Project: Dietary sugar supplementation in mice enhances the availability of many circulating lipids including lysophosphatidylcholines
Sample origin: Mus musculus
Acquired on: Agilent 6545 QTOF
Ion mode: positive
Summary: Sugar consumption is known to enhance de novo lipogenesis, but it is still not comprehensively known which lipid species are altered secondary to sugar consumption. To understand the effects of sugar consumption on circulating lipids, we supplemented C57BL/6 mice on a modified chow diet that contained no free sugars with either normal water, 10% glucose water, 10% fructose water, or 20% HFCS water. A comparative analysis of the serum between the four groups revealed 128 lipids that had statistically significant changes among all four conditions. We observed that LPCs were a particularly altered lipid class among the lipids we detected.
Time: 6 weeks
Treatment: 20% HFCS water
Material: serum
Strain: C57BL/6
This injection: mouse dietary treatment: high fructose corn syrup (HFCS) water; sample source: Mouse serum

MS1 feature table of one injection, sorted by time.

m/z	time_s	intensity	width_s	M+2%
428.3	96	3.6e2	6	-
610.8	96	3.3e2	8	-
521.3	96	3.3e2	5	-
331.2	97	1.4e3	2	-
329.2	97	5.2e2	4	-
670.4	97	5.1e2	5	-
288.2	97	4.4e2	4	-
209.2	97	3.6e2	3	-
1166.7	97	3.2e2	4	-
251.1	97	1.2e3	8	-
264.2	97	9.6e2	5	-
263.2	97	9.0e2	7	-
257.2	97	6.0e2	3	-
243.2	97	5.9e2	5	-
225.2	97	5.1e2	7	-
204.2	97	5.0e2	2	-
252.2	97	4.6e2	5	-
224.2	97	4.3e2	2	-
250.2	97	4.1e2	10	-
760.5	97	4.1e2	9	-
282.3	97	3.9e2	4	-
281.2	97	3.9e2	6	-
158.1	97	3.2e2	4	-
309.2	98	1.6e3	2	-
159.1	98	1.2e3	3	-
296.2	98	1.2e3	4	-
251.2	98	9.1e2	7	-
216.2	98	5.9e2	4	-
513.3	98	5.3e2	21	-
253.2	98	4.6e2	11	-
318.3	98	4.1e2	4	-
546.4	98	3.6e2	7	-
239.2	98	3.6e2	5	-
990.7	98	3.5e2	20	-
181.2	98	1.9e3	8	-
215.1	98	1.6e3	5	-
345.2	98	1.0e3	7	-
206.2	98	9.1e2	7	-
151.1	98	7.1e2	6	-
193.1	98	5.8e2	13	-
264.2	98	5.1e2	4	-
279.2	98	4.9e2	5	-
165.1	98	4.7e2	7	-
183.1	98	4.5e2	8	-
198.2	98	4.4e2	8	-
323.2	98	3.6e2	5	-
267.2	99	4.5e2	8	-
220.2	99	4.0e2	3	-
292.2	99	3.8e2	7	-
552.3	99	3.6e2	5	-
590.4	99	3.5e2	3	-
295.2	99	3.3e2	3	-
211.1	99	1.5e3	7	-
258.1	99	4.4e2	7	-
257.1	100	1.1e3	7	-
219.2	100	5.7e2	5	-
225.2	100	5.0e2	7	-
280.2	100	3.9e2	5	-
428.3	100	3.8e2	13	-
159.1	101	9.7e2	3	-
748.8	101	7.7e2	7	-
212.2	101	4.7e2	8	-
378.3	101	4.0e2	6	-
195.1	101	5.5e2	17	-
231.2	101	4.0e2	9	-
254.2	101	3.3e2	5	-
240.2	102	5.4e2	8	-
195.2	102	1.1e3	16	-
220.1	102	8.3e2	7	-
157.1	102	4.7e2	3	-
219.2	102	4.0e2	5	-
196.2	102	3.8e2	8	-
226.2	103	2.0e3	3	-
445.6	103	1.0e3	16	-
310.2	103	8.7e2	7	-
266.2	103	7.1e2	5	-
334.3	103	1.5e3	6	-
208.2	103	6.7e2	3	-
209.2	103	4.2e2	5	-
281.2	103	3.3e2	7	-
403.2	104	6.6e2	10	-
381.3	104	4.1e2	7	-
358.2	104	3.5e2	3	-
230.2	104	1.3e3	5	-
198.2	104	1.1e3	9	-
161.1	104	4.3e2	12	-
202.2	105	3.8e2	7	-
315.2	105	3.6e2	2	-
266.2	105	1.2e3	4	-
244.2	105	5.0e2	5	-
186.1	105	3.4e2	3	-
225.1	106	1.1e3	7	-
668.0	106	9.4e2	16	-
446.0	106	8.7e2	16	-
804.5	106	4.7e2	15	-
230.2	106	4.0e2	3	-
214.2	106	5.8e2	8	-
253.2	106	4.7e2	6	-
265.1	107	7.4e2	13	-
208.2	107	4.4e2	4	-
